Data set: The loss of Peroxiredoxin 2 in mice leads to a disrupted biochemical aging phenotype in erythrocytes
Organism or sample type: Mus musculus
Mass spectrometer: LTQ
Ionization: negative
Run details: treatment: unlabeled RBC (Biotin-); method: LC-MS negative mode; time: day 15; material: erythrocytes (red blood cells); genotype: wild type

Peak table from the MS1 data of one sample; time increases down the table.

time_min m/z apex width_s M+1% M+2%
6.77 251.1 2.3e3 15 - -
6.77 326.8 1.8e3 5 - -
6.77 340.4 1.3e3 6 - -
6.78 333.0 2.0e3 5 - -
6.78 296.0 1.3e3 3 - -
6.79 315.5 1.5e3 4 - -
6.79 268.2 1.3e3 5 - -
6.80 301.0 2.8e3 14 - -
6.81 295.1 2.2e3 7 - -
6.82 372.8 2.5e3 13 - -
6.83 244.3 2.6e3 2 - -
6.85 372.4 2.1e3 5 - -
6.85 328.1 1.3e3 5 - -
6.87 222.4 2.7e3 11 - -
6.90 372.1 1.4e3 3 - -
6.94 472.6 1.3e3 2 - -
6.94 400.1 1.4e3 4 - -
6.95 106.3 1.0e4 17 - -
6.96 314.9 1.4e3 4 - -
6.97 373.9 1.7e3 3 - -
6.97 315.9 1.4e3 4 - -
7.02 295.3 1.8e3 2 - -
7.04 372.7 2.2e3 17 - -
7.06 300.2 1.9e3 4 - -
7.07 249.2 1.4e3 7 - -
7.07 286.6 1.8e3 5 - -
7.10 316.7 2.8e3 9 - -
7.13 372.1 1.4e3 9 - -
7.13 328.9 2.3e3 13 - -
7.18 316.4 2.6e3 2 - -
7.23 351.3 1.7e3 8 - -
7.23 350.6 1.5e3 10 - -
7.29 372.6 2.5e3 8 - -
7.33 222.8 2.9e3 5 - -
7.36 216.5 2.0e3 6 - -
7.39 316.8 2.4e3 9 - -
7.40 237.1 1.4e3 7 - -
7.42 294.7 1.4e3 3 - -
7.42 316.5 1.4e3 4 - -
7.45 268.5 1.5e3 3 - -
